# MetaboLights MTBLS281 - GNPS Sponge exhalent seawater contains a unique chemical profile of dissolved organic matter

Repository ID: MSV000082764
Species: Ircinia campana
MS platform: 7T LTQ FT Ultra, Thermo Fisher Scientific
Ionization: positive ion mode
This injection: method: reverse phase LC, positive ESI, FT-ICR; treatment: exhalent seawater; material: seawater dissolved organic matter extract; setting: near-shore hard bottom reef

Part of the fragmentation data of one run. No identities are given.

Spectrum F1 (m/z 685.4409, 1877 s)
very strong (above 50% of base peak)	641.518; 666.478; 605.174
strong (15-50%)	400.174; 617.120; 634.904; 557.424; 547.257; 668.235; 525.299; 368.299; 639.270; 389.793; 387.393

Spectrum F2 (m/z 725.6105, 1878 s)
very strong (above 50% of base peak)	431.044
strong (15-50%)	707.139; 449.346; 445.347; 683.332
medium (4-15%)	665.252; 682.048; 708.438; 687.524; 447.313; 667.388; 316.331; 528.288; 409.352

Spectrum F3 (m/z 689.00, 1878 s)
very strong (above 50% of base peak)	671.250; 644.342; 543.351; 561.357
strong (15-50%)	560.081; 575.469; 670.488; 515.349; 387.398; 645.307; 619.252; 516.902; 423.136; 646.262

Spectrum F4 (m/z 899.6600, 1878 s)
very strong (above 50% of base peak)	400.240; 861.045; 343.161; 507.027; 504.420; 515.327
strong (15-50%)	642.410; 882.068; 334.343; 591.358; 535.101; 424.339; 454.978; 549.281

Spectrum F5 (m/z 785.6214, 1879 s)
very strong (above 50% of base peak)	683.096; 767.554
strong (15-50%)	725.570; 743.251; 739.407; 758.089; 437.353; 741.468; 657.164; 630.402; 723.445; 711.439; 701.336; 474.382

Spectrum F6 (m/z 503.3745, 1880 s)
very strong (above 50% of base peak)	487.207; 485.223
strong (15-50%)	486.359; 459.303; 461.134; 435.310; 460.356; 474.871; 206.950; 445.405; 458.426
medium (4-15%)	476.118; 443.284; 429.965

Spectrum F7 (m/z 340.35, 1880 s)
very strong (above 50% of base peak)	323.222; 322.102
strong (15-50%)	305.301; 304.290; 298.185
medium (4-15%)	255.115; 280.216; 303.317; 312.218; 256.185; 296.212; 313.187; 281.120; 326.240

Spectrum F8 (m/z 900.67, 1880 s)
very strong (above 50% of base peak)	881.856; 522.180; 617.407; 847.149; 779.079
strong (15-50%)	614.121; 654.130; 856.388; 509.328; 307.723; 742.818; 697.176; 429.976; 780.447

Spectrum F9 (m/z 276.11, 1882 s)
very strong (above 50% of base peak)	258.138
strong (15-50%)	230.074; 248.126; 216.153; 232.040; 218.019; 259.090; 257.220; 217.181; 206.205; 176.086; 234.146; 215.083
medium (4-15%)	203.142

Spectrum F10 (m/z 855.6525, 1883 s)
very strong (above 50% of base peak)	809.105; 442.978; 837.176; 823.003; 811.246; 825.668; 525.507; 825.140
strong (15-50%)	788.509; 687.567; 508.512; 613.758; 772.730; 600.573

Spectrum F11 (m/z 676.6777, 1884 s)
very strong (above 50% of base peak)	658.520; 629.887; 659.482; 633.319
strong (15-50%)	557.662; 295.271; 648.378; 338.293; 617.241; 339.393; 540.079; 504.512; 375.333; 313.326

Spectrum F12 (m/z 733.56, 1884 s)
very strong (above 50% of base peak)	703.574; 715.192
strong (15-50%)	433.180; 471.401; 593.283; 725.235; 289.173; 436.255; 310.315; 463.093; 716.086; 588.538; 499.217; 665.156

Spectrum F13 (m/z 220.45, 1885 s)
very strong (above 50% of base peak)	203.113; 202.067; 204.116
strong (15-50%)	178.071; 179.018; 162.018; 192.037; 177.033; 189.926; 176.110; 205.126
medium (4-15%)	149.976; 163.953; 165.203

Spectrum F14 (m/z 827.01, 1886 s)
very strong (above 50% of base peak)	489.783; 758.925; 782.487
strong (15-50%)	714.759; 809.560; 455.533; 627.861; 613.523; 583.572; 745.202; 780.286; 438.999; 504.300; 532.138

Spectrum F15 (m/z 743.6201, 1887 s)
very strong (above 50% of base peak)	725.315; 675.443; 700.523; 681.350; 726.364; 375.003
strong (15-50%)	708.002; 344.134; 674.724; 659.220; 707.165; 479.329; 544.867; 436.469

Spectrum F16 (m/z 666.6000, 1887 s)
very strong (above 50% of base peak)	648.342; 602.424; 649.475; 623.229; 634.348; 622.530; 609.415
strong (15-50%)	620.009; 565.231; 361.924; 391.124; 598.345; 540.482; 636.208

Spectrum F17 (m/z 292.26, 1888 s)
very strong (above 50% of base peak)	219.110
strong (15-50%)	274.129
medium (4-15%)	275.164; 246.166; 247.128; 233.109; 248.125; 251.257

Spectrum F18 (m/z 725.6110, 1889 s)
very strong (above 50% of base peak)	431.013
strong (15-50%)	432.033; 560.532; 684.066; 493.186; 539.055; 445.447; 473.239; 449.082; 708.251; 680.454
medium (4-15%)	709.051; 664.383; 467.340

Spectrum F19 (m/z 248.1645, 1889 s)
very strong (above 50% of base peak)	230.034
strong (15-50%)	231.086; 206.164; 220.087; 205.061; 201.958; 189.211; 219.146
medium (4-15%)	233.062; 204.154; 206.986; 123.935; 212.098; 148.097

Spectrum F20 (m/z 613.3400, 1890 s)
very strong (above 50% of base peak)	595.393; 569.279
strong (15-50%)	570.467; 411.361; 584.802; 544.616; 586.723; 413.093; 507.245; 596.365; 467.125; 474.227; 445.213; 559.494

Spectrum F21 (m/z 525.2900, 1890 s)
very strong (above 50% of base peak)	507.099; 481.032
strong (15-50%)	508.369; 482.248; 466.371; 467.273; 480.005; 497.180; 336.020; 463.334; 368.405; 457.151
medium (4-15%)	443.291; 366.685

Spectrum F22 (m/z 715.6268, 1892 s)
very strong (above 50% of base peak)	669.629; 589.975; 596.318; 433.398; 583.277; 553.046; 423.273; 559.477; 366.051
strong (15-50%)	577.475; 555.228; 584.618; 697.703; 636.021

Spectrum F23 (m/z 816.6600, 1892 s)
very strong (above 50% of base peak)	758.364
strong (15-50%)	798.287; 680.823; 774.442; 757.491; 535.948; 578.172; 654.410; 374.298; 785.412; 486.045
medium (4-15%)	702.104; 506.239; 747.847

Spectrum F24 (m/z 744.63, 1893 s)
very strong (above 50% of base peak)	726.569; 727.556
strong (15-50%)	700.322; 703.593; 635.175; 613.313; 676.463; 397.070; 394.923; 541.625; 682.331; 430.257; 450.922; 624.467

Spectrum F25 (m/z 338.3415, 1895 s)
very strong (above 50% of base peak)	322.208
strong (15-50%)	304.267; 321.188
medium (4-15%)	311.107; 283.185; 255.208; 226.240; 303.113; 323.110; 268.112; 296.143; 280.155; 181.944; 294.061

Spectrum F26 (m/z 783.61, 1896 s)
very strong (above 50% of base peak)	765.700; 368.079
strong (15-50%)	641.076; 753.251; 723.046; 621.960; 485.421; 739.747; 715.166; 398.210; 620.405; 475.119; 738.073; 636.364

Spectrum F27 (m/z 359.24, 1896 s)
very strong (above 50% of base peak)	341.247; 342.097
strong (15-50%)	316.239; 314.191; 331.252; 285.350; 315.105; 300.300
medium (4-15%)	298.153; 299.076; 272.063; 345.234; 288.170; 317.291

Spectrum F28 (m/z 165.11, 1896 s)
very strong (above 50% of base peak)	148.019; 123.984
strong (15-50%)	122.964; 82.943; 121.923
medium (4-15%)	58.903; 137.116; 120.001; 137.978; 146.924; 95.997; 119.004

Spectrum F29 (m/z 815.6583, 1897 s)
very strong (above 50% of base peak)	757.336
strong (15-50%)	773.351; 779.307; 725.541
medium (4-15%)	388.178; 729.414; 771.469; 669.238; 769.245; 361.011; 655.512; 799.661; 733.699; 531.149

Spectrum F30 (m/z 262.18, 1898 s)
very strong (above 50% of base peak)	244.078; 262.178
strong (15-50%)	220.013; 245.057; 216.199; 234.175
medium (4-15%)	203.034; 206.048; 247.122; 218.179; 204.009; 202.132; 217.161; 219.037

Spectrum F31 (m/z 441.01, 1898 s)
very strong (above 50% of base peak)	423.170; 422.279; 396.294
strong (15-50%)	397.406; 424.247; 295.255; 382.238; 413.122; 381.115; 373.075; 369.124; 398.923; 395.188; 412.453

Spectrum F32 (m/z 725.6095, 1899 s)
very strong (above 50% of base peak)	431.047
medium (4-15%)	449.162; 708.579; 679.225; 653.398; 389.071; 680.673; 688.976; 605.762; 567.191; 707.087; 593.350; 639.691; 402.148

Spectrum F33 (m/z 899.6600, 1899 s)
very strong (above 50% of base peak)	880.621; 373.217; 898.085; 591.809; 372.238; 795.213; 608.986; 839.572
strong (15-50%)	613.320; 852.921; 831.305; 475.138; 450.482; 773.580

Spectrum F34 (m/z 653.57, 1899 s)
very strong (above 50% of base peak)	635.314; 477.196; 617.315; 636.185
strong (15-50%)	609.350; 592.136; 525.314; 315.277; 383.224; 565.819; 494.353; 593.439; 365.186; 341.362

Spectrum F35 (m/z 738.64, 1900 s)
very strong (above 50% of base peak)	721.324; 720.388; 546.553; 680.273; 692.010; 480.236; 694.085; 595.654; 407.193; 593.331
strong (15-50%)	711.551; 478.312; 611.306; 707.339

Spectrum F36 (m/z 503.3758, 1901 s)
very strong (above 50% of base peak)	487.253; 485.215
strong (15-50%)	459.105; 486.278; 460.280; 458.337; 476.452; 193.123; 435.195; 440.011
medium (4-15%)	358.310; 461.285; 407.772; 443.305

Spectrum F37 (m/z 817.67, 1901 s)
very strong (above 50% of base peak)	817.675
strong (15-50%)	759.321
medium (4-15%)	551.461; 775.428; 653.625; 601.502; 679.795; 771.309; 394.913; 789.542; 477.377; 630.467; 703.494; 736.882

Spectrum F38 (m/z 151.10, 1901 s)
very strong (above 50% of base peak)	109.960; 133.928
strong (15-50%)	109.019; 141.956; 122.970; 135.961; 82.963; 133.094
medium (4-15%)	106.987; 81.005; 124.119; 89.036; 71.087; 95.006

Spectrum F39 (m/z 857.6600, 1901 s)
very strong (above 50% of base peak)	815.565
strong (15-50%)	729.238; 839.365; 687.656; 670.293; 725.711; 569.379; 575.256
medium (4-15%)	763.392; 617.388; 799.121; 772.513; 663.508; 720.480

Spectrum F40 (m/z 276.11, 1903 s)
very strong (above 50% of base peak)	276.113
strong (15-50%)	258.151; 259.059; 232.155; 230.145; 248.170
medium (4-15%)	218.135; 216.192; 246.150; 205.203; 217.190; 203.025; 150.011; 234.139

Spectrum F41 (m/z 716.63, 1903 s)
very strong (above 50% of base peak)	698.457; 680.057; 334.284; 699.363; 673.375
strong (15-50%)	681.091; 542.498; 395.197; 672.270; 572.127; 358.246; 663.388; 570.537; 404.236

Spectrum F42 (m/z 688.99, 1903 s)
very strong (above 50% of base peak)	671.131; 670.358; 652.254; 615.354; 381.953
strong (15-50%)	399.243; 672.184; 659.355; 671.674; 390.947; 614.464; 592.165; 658.284; 510.221

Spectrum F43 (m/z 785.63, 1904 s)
very strong (above 50% of base peak)	683.150; 743.461
strong (15-50%)	390.247; 766.932; 407.156; 710.712; 730.190; 723.546; 505.307; 701.974; 489.145; 767.761; 288.216; 687.029

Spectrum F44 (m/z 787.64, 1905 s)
very strong (above 50% of base peak)	664.162; 685.298
strong (15-50%)	719.607; 451.168; 498.419; 655.228; 643.263; 769.060; 486.161; 743.474; 597.477; 752.310; 641.554; 704.200

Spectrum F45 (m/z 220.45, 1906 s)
very strong (above 50% of base peak)	203.093; 204.047; 201.979; 177.980
strong (15-50%)	179.051; 161.130; 177.092; 162.065; 164.134; 163.146; 176.080; 192.118; 205.126; 193.247

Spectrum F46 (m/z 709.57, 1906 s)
very strong (above 50% of base peak)	664.055
strong (15-50%)	612.664; 646.844; 496.177; 666.523; 667.234; 433.227; 663.274; 388.265; 691.253; 541.235; 672.910; 640.969; 673.717

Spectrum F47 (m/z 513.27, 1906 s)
very strong (above 50% of base peak)	441.235; 295.259; 495.156
strong (15-50%)	496.032; 439.093; 469.473; 494.352; 241.138; 470.182; 476.990; 466.662; 278.154; 458.355; 454.099

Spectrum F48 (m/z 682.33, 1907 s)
very strong (above 50% of base peak)	663.260; 673.022; 485.962; 639.411; 549.209
strong (15-50%)	515.494; 569.532; 637.312; 596.729; 521.397; 294.817; 535.973; 537.162; 638.102

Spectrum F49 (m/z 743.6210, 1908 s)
very strong (above 50% of base peak)	725.552; 715.270
strong (15-50%)	655.391; 699.340; 700.299; 639.479; 575.072; 565.322; 607.316; 371.342
medium (4-15%)	695.561; 526.340; 597.127; 597.668

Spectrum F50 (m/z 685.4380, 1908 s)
very strong (above 50% of base peak)	667.312; 639.308
strong (15-50%)	557.348; 617.173; 383.406; 641.634; 641.021; 516.948; 602.675; 622.170; 597.387; 626.392; 649.302; 377.108

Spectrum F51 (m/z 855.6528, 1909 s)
very strong (above 50% of base peak)	762.270; 838.379; 591.133; 809.962; 400.145; 754.759; 397.180; 828.264
strong (15-50%)	352.234; 756.352; 815.574; 531.138; 582.060; 461.290

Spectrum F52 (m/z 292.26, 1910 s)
very strong (above 50% of base peak)	219.134
strong (15-50%)	274.110
medium (4-15%)	275.201; 264.051; 204.159

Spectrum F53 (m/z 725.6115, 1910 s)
very strong (above 50% of base peak)	432.226
strong (15-50%)	431.052; 709.007; 708.411; 558.432; 448.311
medium (4-15%)	641.622; 497.243; 345.374; 449.175; 445.125; 613.645; 707.813; 260.156

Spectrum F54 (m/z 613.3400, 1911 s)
very strong (above 50% of base peak)	569.052; 595.258; 596.319; 459.521; 569.785; 486.280
strong (15-50%)	595.771; 545.144; 555.372; 554.160; 571.155; 235.245; 451.409; 378.061

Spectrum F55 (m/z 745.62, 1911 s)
very strong (above 50% of base peak)	728.035; 372.209; 698.772; 491.254
strong (15-50%)	536.805; 700.665; 612.407; 434.285; 673.344; 690.189; 601.232; 525.505; 639.155; 486.177

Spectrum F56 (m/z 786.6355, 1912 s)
very strong (above 50% of base peak)	663.296; 744.452; 768.422
strong (15-50%)	718.476; 466.746; 489.582; 674.018; 404.306; 607.704; 728.335; 726.497; 670.313; 601.017; 582.724

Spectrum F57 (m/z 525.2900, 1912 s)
very strong (above 50% of base peak)	481.296; 507.266
strong (15-50%)	508.254; 506.749; 393.178; 497.376; 436.061; 437.529; 362.204; 453.419; 466.241; 464.914; 413.943; 481.994

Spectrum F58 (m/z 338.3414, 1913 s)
very strong (above 50% of base peak)	321.283; 303.227
strong (15-50%)	320.269
medium (4-15%)	226.164; 296.048; 282.067; 310.235; 297.165; 294.183; 278.201; 149.137; 240.277; 156.073; 322.131

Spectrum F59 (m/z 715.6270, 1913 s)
very strong (above 50% of base peak)	697.172; 657.437; 383.289; 447.296; 595.322
strong (15-50%)	571.373; 684.201; 598.144; 672.335; 448.382; 686.153; 275.284; 669.826; 688.649

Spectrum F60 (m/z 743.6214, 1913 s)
very strong (above 50% of base peak)	726.425; 727.429
strong (15-50%)	547.355; 682.215; 480.560; 701.645; 698.460; 617.805; 716.501; 490.233; 600.391; 571.401; 567.433; 521.145

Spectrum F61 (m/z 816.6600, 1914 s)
very strong (above 50% of base peak)	397.339; 758.283; 798.691; 800.608; 736.447; 542.132; 770.706; 700.458
strong (15-50%)	726.691; 416.339; 748.310; 756.489; 490.231; 328.351

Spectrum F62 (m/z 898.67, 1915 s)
very strong (above 50% of base peak)	751.659; 761.881; 415.412; 641.484; 771.478; 417.968
strong (15-50%)	613.450; 386.328; 880.427; 762.613; 836.707; 424.392; 638.392; 645.903

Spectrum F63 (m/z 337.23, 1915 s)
very strong (above 50% of base peak)	319.155; 320.189
strong (15-50%)	293.182; 309.136; 295.099; 276.985; 294.261
medium (4-15%)	296.085; 291.199; 278.262; 252.120; 281.123; 305.168; 302.055

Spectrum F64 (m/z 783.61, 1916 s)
very strong (above 50% of base peak)	765.486; 668.352; 453.281
strong (15-50%)	423.161; 485.554; 548.658; 668.881; 685.269; 445.138; 471.308; 481.101; 527.520; 414.880; 666.419

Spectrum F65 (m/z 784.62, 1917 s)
very strong (above 50% of base peak)	766.761; 666.614
strong (15-50%)	427.360; 674.051; 479.358; 756.327; 704.461; 722.769; 439.387; 481.384; 726.490; 570.012; 473.254; 281.342

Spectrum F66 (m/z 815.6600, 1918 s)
very strong (above 50% of base peak)	757.375
strong (15-50%)	630.429; 779.379; 642.848; 773.796
medium (4-15%)	773.196; 614.353; 446.305; 678.648; 537.226; 695.300; 719.148; 332.309; 771.325

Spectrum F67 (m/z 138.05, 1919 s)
very strong (above 50% of base peak)	96.993; 110.008
strong (15-50%)	120.920; 96.107
medium (4-15%)	81.874; 68.979; 55.921; 93.045; 121.863; 58.948; 113.961; 119.868; 94.943; 57.031

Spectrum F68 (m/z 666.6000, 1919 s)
very strong (above 50% of base peak)	648.518; 622.256; 649.380; 557.524; 496.466; 449.213; 598.582; 607.479
strong (15-50%)	602.276; 499.242; 631.597; 448.392; 562.650; 390.316

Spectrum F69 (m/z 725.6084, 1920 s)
very strong (above 50% of base peak)	431.179
strong (15-50%)	712.847; 707.159; 708.097; 679.489; 689.798; 473.261
medium (4-15%)	553.240; 445.337; 531.547; 447.153; 599.113; 549.249; 247.241

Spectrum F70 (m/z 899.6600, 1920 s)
very strong (above 50% of base peak)	773.715; 827.336; 474.270; 548.247; 857.102; 373.077; 380.152; 852.014; 861.427; 601.419; 682.434; 831.034; 480.308; 881.674

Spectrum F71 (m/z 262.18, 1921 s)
very strong (above 50% of base peak)	244.132
strong (15-50%)	245.164; 234.230; 216.145; 247.075; 202.025
medium (4-15%)	218.182; 203.103; 204.024; 164.176; 219.163; 220.186; 232.073; 206.099

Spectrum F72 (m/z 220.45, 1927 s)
very strong (above 50% of base peak)	203.237
strong (15-50%)	179.051; 193.138; 163.136; 97.063; 175.098; 177.067; 204.203; 202.125; 137.992; 179.910; 176.029
medium (4-15%)	161.796; 192.036

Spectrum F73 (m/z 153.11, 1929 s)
very strong (above 50% of base peak)	112.064
strong (15-50%)	135.966; 110.944; 109.948; 126.019; 86.033
medium (4-15%)	84.065; 93.086; 108.949; 98.040; 124.072; 81.037

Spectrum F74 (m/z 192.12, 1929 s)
very strong (above 50% of base peak)	150.124; 175.130; 151.039; 164.957
strong (15-50%)	164.167; 174.043; 149.006; 109.910; 148.089; 136.021; 145.812; 121.020
medium (4-15%)	177.007; 119.887

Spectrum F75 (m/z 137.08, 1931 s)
very strong (above 50% of base peak)	94.909
strong (15-50%)	119.999
medium (4-15%)	109.975

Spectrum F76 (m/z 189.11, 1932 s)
very strong (above 50% of base peak)	148.029
strong (15-50%)	147.134; 160.889; 162.172
medium (4-15%)	174.129; 173.053; 171.196; 160.019; 144.997; 172.102; 145.900; 133.032

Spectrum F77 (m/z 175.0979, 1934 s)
very strong (above 50% of base peak)	134.034
strong (15-50%)	148.051; 106.929; 146.976; 132.955; 134.969
medium (4-15%)	157.132; 93.008; 160.188; 158.073; 119.016

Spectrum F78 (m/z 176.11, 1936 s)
very strong (above 50% of base peak)	81.936; 134.974
strong (15-50%)	149.056; 161.027; 133.962; 148.064
medium (4-15%)	136.019; 159.094

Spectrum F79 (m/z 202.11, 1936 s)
very strong (above 50% of base peak)	161.040
strong (15-50%)	175.060
medium (4-15%)	187.118; 174.117; 162.088; 160.168; 185.165; 184.097

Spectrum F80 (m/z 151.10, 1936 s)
very strong (above 50% of base peak)	109.972; 110.983; 124.059
strong (15-50%)	134.031; 108.976; 133.131
medium (4-15%)	123.068; 95.010; 98.078; 106.942

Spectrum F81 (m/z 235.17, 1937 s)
very strong (above 50% of base peak)	179.019
strong (15-50%)	193.125
medium (4-15%)	217.118; 194.072; 189.066; 163.117; 218.003; 191.071; 207.064; 123.145

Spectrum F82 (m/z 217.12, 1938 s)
very strong (above 50% of base peak)	175.079
strong (15-50%)	175.965; 199.956; 189.950; 189.126; 158.099; 177.136; 109.903; 202.161
medium (4-15%)	133.134; 142.152; 199.072; 161.089; 171.160

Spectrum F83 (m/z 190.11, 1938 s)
very strong (above 50% of base peak)	148.940; 163.059; 172.983; 150.115
strong (15-50%)	147.946; 162.048
medium (4-15%)	175.189; 120.907; 146.179; 85.050; 137.080; 144.079; 135.119

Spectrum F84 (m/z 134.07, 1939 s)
very strong (above 50% of base peak)	92.952
strong (15-50%)	106.955
medium (4-15%)	119.134

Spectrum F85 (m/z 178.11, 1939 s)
very strong (above 50% of base peak)	136.970; 136.052; 161.112
strong (15-50%)	110.019; 150.091; 151.190; 162.948
medium (4-15%)	121.881; 96.060; 97.073; 159.894; 111.149

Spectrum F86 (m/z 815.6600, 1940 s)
very strong (above 50% of base peak)	757.505; 699.781; 682.975
strong (15-50%)	775.204; 773.059

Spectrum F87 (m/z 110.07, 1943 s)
very strong (above 50% of base peak)	82.950; 81.973
strong (15-50%)	92.954; 81.006
medium (4-15%)	78.899; 95.059; 55.932; 68.043

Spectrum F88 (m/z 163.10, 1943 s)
very strong (above 50% of base peak)	136.060; 121.989; 135.046; 120.984
strong (15-50%)	145.072; 117.047; 123.101; 93.060; 146.109; 107.012; 134.173
medium (4-15%)	120.045; 95.085; 83.090

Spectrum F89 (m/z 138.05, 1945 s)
very strong (above 50% of base peak)	95.940
strong (15-50%)	95.056; 109.962; 96.895
medium (4-15%)	119.867; 81.938; 81.083; 122.931

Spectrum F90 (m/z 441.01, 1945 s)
very strong (above 50% of base peak)	423.286; 395.081; 414.290; 398.401
strong (15-50%)	379.267; 422.743; 325.318; 383.068; 399.225; 252.308; 262.058; 367.164; 221.039; 405.278

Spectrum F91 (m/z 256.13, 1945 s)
very strong (above 50% of base peak)	215.159; 215.995; 214.215
strong (15-50%)	228.276; 229.161; 239.299; 198.174
medium (4-15%)	212.229; 237.986; 173.170; 211.074; 242.060; 254.002; 148.056
